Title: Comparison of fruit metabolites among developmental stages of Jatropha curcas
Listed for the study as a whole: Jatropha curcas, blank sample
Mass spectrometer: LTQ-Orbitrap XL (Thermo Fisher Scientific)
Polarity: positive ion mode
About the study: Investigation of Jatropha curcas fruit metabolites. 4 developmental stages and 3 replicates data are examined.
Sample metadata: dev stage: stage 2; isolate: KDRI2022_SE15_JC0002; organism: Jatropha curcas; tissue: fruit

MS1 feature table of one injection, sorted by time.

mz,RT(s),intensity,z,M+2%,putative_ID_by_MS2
164.092,367,7.1e5,1,-,
145.050,369,6.3e6,1,1,
366.140,369,9.5e5,1,-,
325.113,371,3.0e7,1,2,
198.097,371,3.4e6,1,1,
127.039,371,2.4e6,1,-,
289.092,371,2.2e6,1,-,
121.122,371,1.5e6,-,-,
342.140,371,8.2e5,1,-,
145.050,372,5.8e6,1,1,
219.027,372,4.3e6,1,7,
180.087,372,2.0e6,1,-,
146.081,372,1.6e6,-,-,
153.076,374,1.1e6,1,-,
204.087,376,5.0e7,1,1,
134.081,376,7.4e6,1,-,
127.039,376,1.9e6,-,-,
102.091,376,1.8e6,-,-,
129.066,376,1.2e6,-,-,
385.092,376,1.1e6,1,3,
146.081,379,3.5e6,1,-,
176.092,379,2.0e6,1,-,
810.415,379,1.1e6,-,-,
129.066,380,1.6e7,1,-,
118.086,380,1.6e6,1,-,
129.066,382,1.5e7,1,-,
381.079,382,4.9e6,1,-,
272.134,383,1.6e6,1,-,
293.063,383,1.3e6,1,8,
723.196,383,9.9e5,1,5,
116.071,383,8.8e5,-,-,
145.050,385,3.7e6,-,-,
255.107,385,3.3e6,1,2,
476.197,385,1.4e6,1,-,
388.181,385,8.9e5,1,-,
522.203,386,9.3e5,1,-,
325.113,388,1.1e7,1,-,
343.123,388,2.3e6,1,-,
174.076,388,1.9e6,1,-,
127.039,388,1.5e6,-,-,
289.092,388,1.2e6,1,-,
360.150,390,8.6e6,1,2,
702.266,390,1.3e6,1,7,
1044.383,390,7.7e5,1,16,
458.187,391,2.8e6,1,2,
148.097,393,4.7e6,1,-,
490.213,393,2.1e6,1,-,
116.071,394,2.0e7,1,1,
160.097,394,5.5e6,1,1,
153.076,394,3.0e6,1,1,
593.192,394,2.5e6,1,5,
315.128,396,2.6e6,1,1,
102.091,396,2.3e6,-,-,
147.022,396,1.8e6,1,6,
161.092,396,1.1e6,1,-,
332.155,396,6.8e5,1,-,
153.076,398,4.1e6,1,1,
205.118,398,3.7e6,1,-,
193.071,398,3.7e6,1,-,
121.122,398,1.9e6,-,-,
138.055,398,1.1e6,-,-,
685.240,398,9.6e5,1,6,
222.097,398,9.5e5,1,-,
187.108,398,9.0e5,1,-,
335.064,400,2.3e6,1,-,
249.108,400,7.6e5,1,-,
145.050,401,2.9e6,-,-,
189.039,401,2.7e6,-,-,
171.076,401,1.3e6,1,-,
210.097,401,9.6e5,1,-,
385.134,401,7.6e5,1,-,
428.036,403,8.1e5,1,-,
138.055,405,3.0e7,1,-,
176.092,405,1.0e6,1,-,
263.016,406,6.8e6,1,7,
189.039,406,2.9e6,1,-,
207.050,406,2.3e6,1,-,
175.108,406,1.8e6,-,-,
225.060,406,1.7e6,1,-,
247.042,406,9.1e5,1,-,
138.055,408,3.7e7,1,-,
242.087,408,7.4e6,1,2,
224.076,408,2.2e6,1,2,
263.087,408,1.3e6,1,4,
162.112,408,1.1e6,1,-,
372.545,410,7.7e5,-,-,
744.083,411,7.4e5,1,-,
238.038,413,1.8e6,1,4,
175.108,414,5.5e7,1,1,
176.111,414,4.1e6,1,-,
349.208,414,1.4e6,1,-,
255.097,416,2.2e6,1,-,
121.122,421,1.9e6,-,-,
146.045,423,8.2e6,1,-,
330.139,423,1.7e6,1,-,
210.061,423,9.0e5,-,-,
244.093,424,2.6e6,-,-,
256.081,424,1.5e6,1,-,
144.102,424,1.1e6,-,-,
205.118,424,1.0e6,-,-,
160.097,426,1.4e7,1,-,
174.076,426,4.2e6,1,-,
148.097,426,1.6e6,-,-,
238.092,426,1.4e6,-,-,
332.562,426,1.4e6,-,-,
607.208,426,1.1e6,-,-,
664.116,426,1.1e6,1,-,
173.056,426,1.0e6,-,-,
118.086,426,9.9e5,-,-,
203.103,426,8.5e5,-,-,
112.051,426,7.3e5,-,-,
265.092,426,7.2e5,-,-,
307.083,428,1.7e7,2,-,
219.134,428,1.5e6,1,-,
308.081,428,1.4e6,2,-,
613.159,428,1.2e6,1,10,
144.102,429,9.3e6,1,-,C7H14NO2+
332.134,432,7.9e5,1,-,
118.086,434,1.4e7,1,-,
145.049,434,2.5e6,-,-,
130.086,436,1.6e6,1,-,
121.122,436,1.5e6,-,-,
102.091,439,2.1e6,-,-,
130.086,441,1.5e6,1,-,
218.102,441,8.7e5,1,-,
247.129,446,6.9e5,1,-,
145.049,448,2.3e6,-,-,
121.122,448,1.7e6,-,-,
198.097,450,8.0e5,-,-,
163.060,451,1.0e6,-,-,
810.414,459,2.9e6,-,-,
609.280,459,2.0e6,1,-,
102.091,461,2.6e6,-,-,
145.049,461,1.9e6,-,-,
145.050,466,1.7e6,-,-,
293.008,470,2.9e6,1,2,
121.122,470,2.2e6,-,-,
103.112,470,7.4e5,-,-,
118.086,473,1.4e6,1,-,
118.086,477,1.5e6,1,-,
103.112,477,7.5e5,-,-,
158.003,483,7.5e5,-,-,
121.122,487,2.5e6,-,-,
102.091,490,2.8e6,-,-,
121.122,490,2.4e6,-,-,
103.112,490,8.2e5,-,-,
102.091,494,2.4e6,-,-,
150.058,494,1.3e6,1,-,
121.122,496,2.3e6,-,-,
145.049,498,1.8e6,-,-,
222.061,500,1.7e6,1,-,
158.003,503,1.0e6,-,-,
121.122,505,2.4e6,-,-,
150.058,505,1.6e6,-,-,
158.003,509,9.4e5,-,-,
102.091,511,2.5e6,-,-,
102.091,515,2.5e6,-,-,
121.122,515,2.3e6,-,-,
145.050,517,1.6e6,-,-,
163.060,517,7.8e5,-,-,
121.122,524,2.4e6,-,-,
256.129,524,8.1e5,1,-,
102.091,526,2.8e6,-,-,
103.112,526,8.3e5,-,-,
175.024,528,1.0e6,-,-,
210.061,532,8.1e6,-,-,
102.091,535,2.9e6,-,-,
145.049,537,1.6e6,-,-,
160.097,537,7.1e5,1,-,
210.061,540,1.2e7,1,2,
409.019,540,5.3e6,1,3,
193.034,540,4.3e6,1,1,
230.990,540,2.6e6,1,8,
175.024,540,2.4e6,1,-,
308.021,540,8.4e5,2,-,
215.016,542,1.6e6,1,1,
102.091,546,2.8e6,-,-,
121.122,547,2.5e6,-,-,
121.122,551,2.2e6,-,-,
144.102,555,2.1e6,1,-,C7H14NO2+
262.998,555,9.6e5,1,2,
121.122,558,2.5e6,-,-,
103.112,560,9.1e5,-,-,
102.091,564,2.8e6,-,-,
158.003,564,9.1e5,1,-,
102.091,568,2.7e6,-,-,
103.112,571,9.4e5,-,-,
121.122,573,2.7e6,-,-,
150.058,573,1.0e6,-,-,
136.062,575,4.6e7,-,-,
664.116,575,7.3e5,-,-,
136.062,577,2.6e7,-,-,
247.129,577,1.3e6,1,-,
135.065,577,9.8e5,1,82,
332.562,577,7.5e5,2,-,
222.061,578,2.4e6,1,-,
175.024,578,1.7e6,1,2,
265.092,578,9.6e5,-,-,
210.061,582,1.5e7,1,1,
193.034,582,5.3e6,1,1,
